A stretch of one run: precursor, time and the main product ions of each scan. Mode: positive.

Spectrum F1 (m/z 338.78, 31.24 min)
321.33 | 999; 303.35 | 729; 322.35 | 250; 304.40 | 128; 302.34 | 80; 247.31 | 62; 321.66 | 61; 320.37 | 58; 265.27 | 55; 221.29 | 53; 123.66 | 40; 254.43 | 36; 305.22 | 35; 135.61 | 34; 149.42 | 33; 323.48 | 33; 282.38 | 33; 261.27 | 32; 219.44 | 31; 163.40 | 30; 182.43 | 30; 125.54 | 29; 237.25 | 28; 191.36 | 26; 151.56 | 26; 212.29 | 25; 226.37 | 24; 279.35 | 24

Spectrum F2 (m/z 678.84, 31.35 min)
537.56 | 999; 538.52 | 317; 523.56 | 127; 539.56 | 98; 537.83 | 89; 506.48 | 47; 538.87 | 34; 645.28 | 33; 661.94 | 27; 524.58 | 22; 655.80 | 21

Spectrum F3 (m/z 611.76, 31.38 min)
351.38 | 999; 593.55 | 425; 369.35 | 354; 352.38 | 242; 365.41 | 239; 333.36 | 187; 594.56 | 132; 370.36 | 86; 383.38 | 60; 351.65 | 57; 347.43 | 53; 366.41 | 51; 593.88 | 48; 309.41 | 44; 305.35 | 38; 575.58 | 38; 596.08 | 35; 334.34 | 34; 578.06 | 27; 609.47 | 27; 348.32 | 26; 552.42 | 26; 506.52 | 23; 353.40 | 23; 490.10 | 22; 601.38 | 22

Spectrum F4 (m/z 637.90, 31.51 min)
581.28 | 999; 525.24 | 364; 582.22 | 277; 581.55 | 139; 526.25 | 136; 583.26 | 53; 527.24 | 34; 582.47 | 34; 525.52 | 25

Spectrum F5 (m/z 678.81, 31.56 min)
537.58 | 999; 538.54 | 417; 523.56 | 153; 537.84 | 109; 539.56 | 68; 506.57 | 64; 524.51 | 42; 645.30 | 28; 662.21 | 20

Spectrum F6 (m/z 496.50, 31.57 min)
479.57 | 999; 422.54 | 395; 480.54 | 363; 423.50 | 134; 408.49 | 133; 479.83 | 99; 439.48 | 82; 481.58 | 62; 409.54 | 43; 478.58 | 37; 424.53 | 28; 480.85 | 27; 477.57 | 27; 437.22 | 26; 410.88 | 20

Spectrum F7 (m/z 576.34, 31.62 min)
559.81 | 999; 552.73 | 966; 391.21 | 889; 541.38 | 818; 563.51 | 805; 560.42 | 691; 558.18 | 640; 542.05 | 628; 553.19 | 621; 493.26 | 604; 557.40 | 590; 558.58 | 586; 568.27 | 578; 553.45 | 557; 549.63 | 515; 545.46 | 491; 423.31 | 471; 509.34 | 434; 495.39 | 432; 565.96 | 430; 566.80 | 412; 566.34 | 406; 523.88 | 402; 563.00 | 388; 325.14 | 385; 366.39 | 364; 551.76 | 363; 311.30 | 359

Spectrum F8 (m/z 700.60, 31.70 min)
559.57 | 999; 657.55 | 833; 682.72 | 370; 560.59 | 305; 643.47 | 268; 690.48 | 210; 658.52 | 190; 675.77 | 189; 683.60 | 186; 537.63 | 162; 545.53 | 155; 561.55 | 149; 679.47 | 142; 680.63 | 132; 659.39 | 124; 641.52 | 118; 546.61 | 115; 644.38 | 107; 681.97 | 105; 633.52 | 104; 698.56 | 93; 684.38 | 88; 664.58 | 87; 688.30 | 82; 655.45 | 79; 678.26 | 75; 665.67 | 72; 603.40 | 69

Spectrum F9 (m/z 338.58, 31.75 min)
321.40 | 999; 303.39 | 877; 304.38 | 224; 322.38 | 210; 320.44 | 154; 321.67 | 98; 303.66 | 84; 191.34 | 63; 205.37 | 59; 254.42 | 55; 226.32 | 48; 135.47 | 47; 177.47 | 46; 223.30 | 46; 240.41 | 46; 233.34 | 42; 209.27 | 40; 163.46 | 40; 302.46 | 38; 319.29 | 38; 329.51 | 37; 310.69 | 30; 279.19 | 27; 305.28 | 26; 172.18 | 25; 323.27 | 24

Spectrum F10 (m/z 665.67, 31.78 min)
523.52 | 999; 647.39 | 810; 663.51 | 600; 339.37 | 525; 607.43 | 383; 551.37 | 281; 552.34 | 233; 524.53 | 231; 608.49 | 208; 451.32 | 166; 641.51 | 164; 475.30 | 158; 525.61 | 142; 646.28 | 134; 555.19 | 127; 452.28 | 118; 655.59 | 109; 629.28 | 102; 496.37 | 101; 340.37 | 99; 492.45 | 86; 339.64 | 82; 640.86 | 80; 447.34 | 78; 594.64 | 77; 646.59 | 70; 628.35 | 69; 647.66 | 69

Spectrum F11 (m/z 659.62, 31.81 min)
391.19 | 999; 643.68 | 737; 591.46 | 429; 644.19 | 390; 650.38 | 349; 627.38 | 339; 615.90 | 306; 625.71 | 281; 592.78 | 276; 640.89 | 275; 625.24 | 264; 559.41 | 262; 615.01 | 252; 641.35 | 248; 638.60 | 221; 646.01 | 220; 649.13 | 217; 561.55 | 206; 585.30 | 185; 415.32 | 184; 647.38 | 167; 657.38 | 164; 651.13 | 163; 639.99 | 155; 582.96 | 151; 604.31 | 146; 642.40 | 146; 636.51 | 144

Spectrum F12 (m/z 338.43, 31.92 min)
303.37 | 999; 321.38 | 877; 322.41 | 249; 320.40 | 149; 304.33 | 116; 303.66 | 105; 321.65 | 72; 268.28 | 71; 304.59 | 63; 149.41 | 62; 233.23 | 55; 191.35 | 51; 254.42 | 51; 177.43 | 48; 282.41 | 45; 247.31 | 43; 163.40 | 42; 135.52 | 42; 302.41 | 40; 205.34 | 38; 327.36 | 37; 223.37 | 37; 319.23 | 37; 221.35 | 35; 240.40 | 34; 296.29 | 27; 209.13 | 23; 283.27 | 21

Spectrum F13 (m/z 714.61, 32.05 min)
573.54 | 999; 671.54 | 802; 574.55 | 394; 659.33 | 339; 657.53 | 313; 672.47 | 243; 655.54 | 173; 551.58 | 171; 669.55 | 171; 571.49 | 156; 559.50 | 107; 656.63 | 105; 689.80 | 97; 591.49 | 96; 658.48 | 87; 667.43 | 81; 552.54 | 80; 575.65 | 75; 694.73 | 70; 698.55 | 69; 673.51 | 68; 560.57 | 58; 527.15 | 57; 695.54 | 55; 646.69 | 54; 697.31 | 50; 645.34 | 45; 670.48 | 43

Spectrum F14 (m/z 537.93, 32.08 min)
525.45 | 999; 281.33 | 784; 519.35 | 768; 515.35 | 749; 522.72 | 736; 513.98 | 675; 481.40 | 606; 524.40 | 532; 518.64 | 532; 410.86 | 506; 523.29 | 478; 484.13 | 431; 285.44 | 418; 530.09 | 402; 478.32 | 400; 470.21 | 395; 520.41 | 390; 428.26 | 346; 519.67 | 342; 270.28 | 340; 510.61 | 333; 422.20 | 328; 502.39 | 328; 439.29 | 325; 528.48 | 317; 425.19 | 303; 452.90 | 290; 468.87 | 279

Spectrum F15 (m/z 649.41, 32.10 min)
601.46 | 999; 647.52 | 882; 437.32 | 842; 626.46 | 831; 451.29 | 719; 637.39 | 674; 433.35 | 552; 509.49 | 549; 631.44 | 549; 632.35 | 504; 614.31 | 480; 627.13 | 408; 632.87 | 401; 603.51 | 397; 638.27 | 385; 630.79 | 372; 566.51 | 336; 602.65 | 317; 629.29 | 314; 620.38 | 310; 577.26 | 310; 635.01 | 292; 559.39 | 291; 311.31 | 289; 340.35 | 284; 633.33 | 251; 595.26 | 242; 581.21 | 241

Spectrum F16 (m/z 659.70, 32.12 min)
391.14 | 999; 643.59 | 994; 635.38 | 511; 644.01 | 462; 614.23 | 448; 638.61 | 429; 639.48 | 415; 625.88 | 405; 392.20 | 394; 563.01 | 333; 391.45 | 319; 549.26 | 319; 657.49 | 313; 625.24 | 309; 559.50 | 294; 620.63 | 257; 538.77 | 254; 648.01 | 242; 415.32 | 235; 553.76 | 218; 335.38 | 217; 640.84 | 216; 640.00 | 205; 561.55 | 196; 641.57 | 195; 650.47 | 195; 644.51 | 192; 628.38 | 192

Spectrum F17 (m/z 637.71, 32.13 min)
581.30 | 999; 525.25 | 507; 582.21 | 319; 581.54 | 221; 526.22 | 163; 583.18 | 51; 525.54 | 39; 582.45 | 38; 527.22 | 28; 469.20 | 24

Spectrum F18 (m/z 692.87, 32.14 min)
551.55 | 999; 552.50 | 390; 551.80 | 157; 537.57 | 92; 553.52 | 78; 549.59 | 62; 550.62 | 58; 552.78 | 53; 538.57 | 48

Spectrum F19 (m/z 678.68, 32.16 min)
537.57 | 999; 538.55 | 348; 537.80 | 163; 523.56 | 131; 539.55 | 57; 506.56 | 53; 538.76 | 43; 524.57 | 39; 535.54 | 24; 660.19 | 21

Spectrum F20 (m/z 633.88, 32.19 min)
519.44 | 999; 616.55 | 487; 615.55 | 415; 520.54 | 311; 617.49 | 177; 611.50 | 155; 587.33 | 148; 519.66 | 124; 437.31 | 99; 521.50 | 97; 611.84 | 86; 616.83 | 80; 612.46 | 77; 603.63 | 68; 423.34 | 66; 433.32 | 62; 622.38 | 62; 269.26 | 61; 586.46 | 55; 565.13 | 52; 535.14 | 52; 362.84 | 50; 392.43 | 45; 618.68 | 45; 360.34 | 44; 441.26 | 44; 461.35 | 43; 593.42 | 43

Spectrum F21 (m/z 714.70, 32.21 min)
573.55 | 999; 671.52 | 976; 574.55 | 602; 659.38 | 526; 672.53 | 409; 655.60 | 365; 551.59 | 261; 657.53 | 247; 669.45 | 205; 689.84 | 165; 571.48 | 147; 658.55 | 139; 559.56 | 124; 575.48 | 122; 656.56 | 113; 694.66 | 109; 695.71 | 102; 591.65 | 90; 573.81 | 87; 560.48 | 84; 698.40 | 82; 671.87 | 79; 667.37 | 75; 696.43 | 72; 670.39 | 69; 572.49 | 69; 701.81 | 53; 552.56 | 52

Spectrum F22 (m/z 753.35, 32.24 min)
751.60 | 999; 711.39 | 404; 539.23 | 387; 625.25 | 372; 728.89 | 321; 733.47 | 262; 684.82 | 247; 742.54 | 222; 453.22 | 220; 735.60 | 218; 733.89 | 208; 367.19 | 207; 664.01 | 198; 718.47 | 195; 708.82 | 188; 734.43 | 187; 582.32 | 186; 616.85 | 184; 668.31 | 174; 655.55 | 167; 719.40 | 155; 281.16 | 148; 729.87 | 145; 739.31 | 144; 497.55 | 142; 743.09 | 124; 712.33 | 121; 709.34 | 115

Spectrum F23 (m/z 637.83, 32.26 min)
581.29 | 999; 525.27 | 392; 582.20 | 269; 581.55 | 155; 526.21 | 139; 582.44 | 49; 583.24 | 49; 525.54 | 42; 527.22 | 31

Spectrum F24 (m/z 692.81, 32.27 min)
551.61 | 999; 552.55 | 355; 551.85 | 141; 537.56 | 112; 549.67 | 95; 553.55 | 78; 550.63 | 67; 552.81 | 50; 655.56 | 30; 538.58 | 21

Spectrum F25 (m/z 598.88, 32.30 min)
351.40 | 999; 579.58 | 576; 369.36 | 268; 352.37 | 228; 337.42 | 178; 580.58 | 152; 333.43 | 138; 355.37 | 95; 585.41 | 60; 581.53 | 57; 370.34 | 55; 319.33 | 51; 579.81 | 51; 577.54 | 49; 305.44 | 48; 334.36 | 47; 323.34 | 46; 338.25 | 45; 582.41 | 44; 561.58 | 37; 351.86 | 37; 301.08 | 36; 309.35 | 34; 541.34 | 33; 415.18 | 32; 563.87 | 29; 306.32 | 29; 560.26 | 27

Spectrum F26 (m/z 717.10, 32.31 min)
659.35 | 999; 672.54 | 296; 660.31 | 276; 574.57 | 274; 575.62 | 127; 673.56 | 104; 694.56 | 100; 658.54 | 77; 626.22 | 75; 700.30 | 74; 552.58 | 73; 546.54 | 67; 671.55 | 64; 527.09 | 54; 661.33 | 54; 656.58 | 51; 659.55 | 50; 453.29 | 47; 697.39 | 45; 577.59 | 45; 560.54 | 39; 682.40 | 38; 715.59 | 36; 580.93 | 35; 547.50 | 35; 660.64 | 31; 361.95 | 31; 698.22 | 29

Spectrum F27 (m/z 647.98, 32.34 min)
601.46 | 999; 629.30 | 684; 637.32 | 531; 626.18 | 406; 602.50 | 388; 601.85 | 242; 475.31 | 221; 626.55 | 216; 339.33 | 196; 437.29 | 189; 638.36 | 169; 566.42 | 168; 451.22 | 166; 603.44 | 164; 602.89 | 156; 639.76 | 156; 591.26 | 144; 619.50 | 141; 563.63 | 140; 631.67 | 135; 607.05 | 134; 393.29 | 134; 593.13 | 133; 543.43 | 132; 596.13 | 129; 309.34 | 127; 394.20 | 117; 429.90 | 115

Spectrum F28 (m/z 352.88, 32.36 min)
335.34 | 999; 329.40 | 384; 336.30 | 173; 317.35 | 125; 330.43 | 102; 335.64 | 92; 334.41 | 83; 299.35 | 78; 217.10 | 63; 210.32 | 50; 336.54 | 42; 226.31 | 35; 318.33 | 33; 142.53 | 30; 203.31 | 27; 329.70 | 25; 209.33 | 20; 331.31 | 20

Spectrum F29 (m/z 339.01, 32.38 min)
321.32 | 999; 303.39 | 985; 322.35 | 231; 304.33 | 189; 321.58 | 142; 268.34 | 69; 240.39 | 66; 149.42 | 63; 254.28 | 63; 304.55 | 62; 219.33 | 56; 320.35 | 54; 163.40 | 46; 205.27 | 45; 226.31 | 42; 177.34 | 39; 282.45 | 38; 319.33 | 35; 302.62 | 34; 191.40 | 34; 135.53 | 33; 167.41 | 33; 125.56 | 32; 279.34 | 31; 305.36 | 28; 172.17 | 22; 269.32 | 22; 319.76 | 20

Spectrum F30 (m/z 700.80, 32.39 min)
559.52 | 999; 657.53 | 736; 560.56 | 416; 682.67 | 310; 658.49 | 291; 643.48 | 281; 537.57 | 270; 659.39 | 197; 545.51 | 181; 561.53 | 154; 683.57 | 152; 644.48 | 111; 641.52 | 108; 671.63 | 96; 676.93 | 91; 687.31 | 88; 684.70 | 67; 665.72 | 64; 680.68 | 64; 546.49 | 61; 631.43 | 60; 538.53 | 59; 664.76 | 58; 688.01 | 58; 698.42 | 57; 681.33 | 56; 681.79 | 55; 634.48 | 55

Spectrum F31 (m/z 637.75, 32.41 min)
581.29 | 999; 525.26 | 400; 582.17 | 277; 526.24 | 144; 581.56 | 144; 583.23 | 49; 527.25 | 39; 582.44 | 35; 525.53 | 24

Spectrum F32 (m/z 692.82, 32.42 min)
551.60 | 999; 552.54 | 416; 551.90 | 124; 537.58 | 112; 549.62 | 75; 553.61 | 70; 550.64 | 47; 538.59 | 38

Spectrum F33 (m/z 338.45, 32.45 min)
303.36 | 999; 321.38 | 897; 322.38 | 200; 304.34 | 176; 163.44 | 77; 240.38 | 71; 226.31 | 58; 320.35 | 51; 205.38 | 49; 254.38 | 49; 247.34 | 46; 219.35 | 42; 282.38 | 42; 177.39 | 41; 135.44 | 39; 237.28 | 34; 268.40 | 31; 191.39 | 31; 302.33 | 30; 123.53 | 30; 125.58 | 29; 170.45 | 28; 212.35 | 26; 330.12 | 24; 233.27 | 23; 319.22 | 21

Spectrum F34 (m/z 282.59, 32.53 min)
265.32 | 999; 247.33 | 924; 248.32 | 133; 266.28 | 101; 149.38 | 82; 163.43 | 79; 191.25 | 63; 177.45 | 63; 135.55 | 59; 247.67 | 55; 264.29 | 41; 263.27 | 39; 205.32 | 34; 121.54 | 33; 153.54 | 31; 165.44 | 29; 243.35 | 28; 151.52 | 27; 209.33 | 26; 181.47 | 26; 130.13 | 23; 245.30 | 21

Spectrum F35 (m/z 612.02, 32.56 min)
351.36 | 999; 593.56 | 484; 369.34 | 262; 352.35 | 217; 365.38 | 197; 333.42 | 183; 594.59 | 147; 305.40 | 69; 366.35 | 68; 383.40 | 57; 370.36 | 55; 337.41 | 43; 347.41 | 42; 334.36 | 35; 309.41 | 34; 596.33 | 33; 595.56 | 30; 575.56 | 29; 351.64 | 28

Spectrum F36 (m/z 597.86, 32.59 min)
351.36 | 999; 579.55 | 491; 369.41 | 332; 352.34 | 228; 337.36 | 206; 333.36 | 204; 580.58 | 170; 563.40 | 77; 305.43 | 74; 581.63 | 68; 323.36 | 64; 561.49 | 63; 370.41 | 55; 309.35 | 46; 334.35 | 45; 319.32 | 45; 338.30 | 44; 369.74 | 42; 573.40 | 41; 499.44 | 41; 306.46 | 37; 301.12 | 34; 541.42 | 34; 577.45 | 29; 587.25 | 29; 584.63 | 29; 589.04 | 27; 584.22 | 26

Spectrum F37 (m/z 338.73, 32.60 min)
303.38 | 999; 321.37 | 968; 304.39 | 178; 322.30 | 160; 320.43 | 53; 254.36 | 50; 240.28 | 48; 191.42 | 48; 268.36 | 44; 149.46 | 44; 177.38 | 42; 219.37 | 41; 135.57 | 37; 282.41 | 36; 247.36 | 35; 121.60 | 32; 195.32 | 31; 226.30 | 30; 233.32 | 30; 319.25 | 30; 323.32 | 29; 304.76 | 20

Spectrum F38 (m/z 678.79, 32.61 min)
537.55 | 999; 538.53 | 347; 523.53 | 124; 537.81 | 94; 539.53 | 56; 538.79 | 47; 506.55 | 45; 524.53 | 33

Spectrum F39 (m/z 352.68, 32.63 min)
335.33 | 999; 329.39 | 537; 336.32 | 240; 330.43 | 142; 317.40 | 128; 334.31 | 92; 318.27 | 66; 217.02 | 56; 299.29 | 50; 313.18 | 36; 173.43 | 33; 309.35 | 30; 210.42 | 29; 289.41 | 29; 342.51 | 28; 203.31 | 27; 305.35 | 26; 337.40 | 26; 137.59 | 26; 333.29 | 25; 224.30 | 25; 245.29 | 23; 333.51 | 22; 179.34 | 21

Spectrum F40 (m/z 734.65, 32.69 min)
454.34 | 999; 456.44 | 989; 480.44 | 744; 591.60 | 488; 659.28 | 444; 466.31 | 415; 401.27 | 390; 693.50 | 387; 689.54 | 364; 478.38 | 336; 455.47 | 327; 635.53 | 324; 472.49 | 306; 692.42 | 258; 481.38 | 249; 498.46 | 211; 479.39 | 204; 698.57 | 184; 423.22 | 183; 646.49 | 180; 629.27 | 170; 474.49 | 168; 560.69 | 159; 621.44 | 149; 660.26 | 144; 713.90 | 142; 716.63 | 135; 638.52 | 130

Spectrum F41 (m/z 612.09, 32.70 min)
351.39 | 999; 593.56 | 539; 369.36 | 349; 352.39 | 249; 365.38 | 203; 594.56 | 174; 333.43 | 162; 370.34 | 61; 383.40 | 54; 366.38 | 54; 353.36 | 49; 305.38 | 44; 334.36 | 44; 309.40 | 41; 596.42 | 33; 337.31 | 31; 595.50 | 29; 347.40 | 28

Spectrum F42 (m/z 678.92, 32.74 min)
537.58 | 999; 538.53 | 429; 523.59 | 144; 537.83 | 137; 539.54 | 76; 506.59 | 53; 524.58 | 41; 661.47 | 24

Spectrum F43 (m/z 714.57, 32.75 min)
573.55 | 999; 671.54 | 770; 574.55 | 435; 655.59 | 407; 657.51 | 384; 659.38 | 326; 672.58 | 216; 559.51 | 189; 669.53 | 183; 656.54 | 168; 551.64 | 154; 575.54 | 140; 552.63 | 107; 571.56 | 86; 658.54 | 80; 694.72 | 80; 560.57 | 75; 695.71 | 74; 592.68 | 62; 591.43 | 61; 527.21 | 60; 689.92 | 58; 673.48 | 54; 537.59 | 53; 561.49 | 51; 614.48 | 46; 667.35 | 45; 572.56 | 41

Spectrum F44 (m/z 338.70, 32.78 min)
303.39 | 999; 321.37 | 987; 304.37 | 175; 322.34 | 150; 163.46 | 64; 135.49 | 57; 254.33 | 54; 320.36 | 50; 282.36 | 50; 268.43 | 49; 247.52 | 49; 191.32 | 39; 240.39 | 38; 219.35 | 38; 149.45 | 37; 302.34 | 36; 319.18 | 35; 226.33 | 31; 221.31 | 31; 205.39 | 31; 251.40 | 28; 125.58 | 28; 296.32 | 23; 275.30 | 22; 291.15 | 20

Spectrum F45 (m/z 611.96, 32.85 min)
351.37 | 999; 593.55 | 390; 369.36 | 310; 352.33 | 234; 333.36 | 195; 365.40 | 181; 594.56 | 149; 305.42 | 55; 366.36 | 48; 309.38 | 48; 370.32 | 47; 383.38 | 38; 334.36 | 35; 351.69 | 33; 347.39 | 29; 575.57 | 29; 593.85 | 25; 595.57 | 23

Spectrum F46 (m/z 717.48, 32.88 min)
659.34 | 999; 660.34 | 336; 672.53 | 260; 574.54 | 232; 575.54 | 152; 673.47 | 74; 661.36 | 64; 658.50 | 55; 626.23 | 51; 655.64 | 51; 577.58 | 49; 657.56 | 48; 694.96 | 46; 695.98 | 44; 700.18 | 42; 527.09 | 42; 552.63 | 40; 625.17 | 40; 698.35 | 39; 576.69 | 38; 547.54 | 32; 619.47 | 31; 546.60 | 28; 699.08 | 28; 656.56 | 26; 573.53 | 26; 560.59 | 25; 592.49 | 24

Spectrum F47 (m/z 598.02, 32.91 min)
351.37 | 999; 579.56 | 430; 369.34 | 305; 333.39 | 221; 337.36 | 196; 352.35 | 162; 580.52 | 123; 581.46 | 115; 355.38 | 72; 305.34 | 63; 351.65 | 61; 323.30 | 60; 370.36 | 58; 587.88 | 50; 541.38 | 47; 579.79 | 46; 309.40 | 38; 338.35 | 37; 563.14 | 37; 353.25 | 36; 334.40 | 36; 584.27 | 35; 588.34 | 31; 319.31 | 30; 577.85 | 27; 301.15 | 27; 581.90 | 26; 340.45 | 25

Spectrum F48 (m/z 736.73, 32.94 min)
456.42 | 999; 480.43 | 780; 454.44 | 538; 478.41 | 396; 474.41 | 387; 713.71 | 360; 689.57 | 350; 690.59 | 292; 693.44 | 287; 401.26 | 286; 719.33 | 270; 466.26 | 264; 457.38 | 258; 637.44 | 243; 236.29 | 230; 472.43 | 218; 455.38 | 201; 498.47 | 187; 423.18 | 171; 714.52 | 165; 659.37 | 159; 716.64 | 159; 481.42 | 152; 705.08 | 148; 709.38 | 147; 621.33 | 142; 721.15 | 140; 679.53 | 128

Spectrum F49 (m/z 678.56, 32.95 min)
537.58 | 999; 538.51 | 422; 537.83 | 142; 523.57 | 112; 539.50 | 54; 524.57 | 52; 535.60 | 33; 506.61 | 31; 538.83 | 27; 660.57 | 21

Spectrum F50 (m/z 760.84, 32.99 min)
480.42 | 999; 481.41 | 310; 498.44 | 221; 551.57 | 173; 482.51 | 65; 659.39 | 61; 499.39 | 55; 660.37 | 48; 758.63 | 36; 750.05 | 35; 749.55 | 35; 573.56 | 30; 500.43 | 25; 478.48 | 24; 692.86 | 22; 453.32 | 22; 673.62 | 22; 574.64 | 22; 741.47 | 21

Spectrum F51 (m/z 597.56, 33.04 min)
351.40 | 999; 579.57 | 437; 369.33 | 291; 352.37 | 236; 333.35 | 151; 337.35 | 142; 580.59 | 128; 323.39 | 66; 338.40 | 65; 305.34 | 54; 370.32 | 52; 581.52 | 42; 355.32 | 42; 561.58 | 40; 319.38 | 32; 341.34 | 31; 334.38 | 30; 459.96 | 29; 237.26 | 28; 351.80 | 24; 325.38 | 24; 343.38 | 22; 577.30 | 21; 562.46 | 21; 541.28 | 21; 586.92 | 21; 434.63 | 20; 291.37 | 20

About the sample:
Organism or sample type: Actinobacteria
Acquired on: amaZon ETD
Preparation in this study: 1 L cultures in IPS-2 medium extracted with EtOAc or BuOH; 100 ug analysed by LC-MS/MS on amaZon ETD ion trap.
Study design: Extracts of marine actinomycete strains from a culture library were grown in IPS-2 medium and extracted with ethyl acetate or butanol for metabolomic profiling. The design compares strains and extraction solvents, with no replicates.
Strain: CNQ796
Method: amaZon ETD ion trap
Medium: IPS-2
Extract: butanol
Project: actinomycete CNQ796, CNQ027, CNP993, CNP994, CNT335, CNX449, CNX657 extracts
Accession: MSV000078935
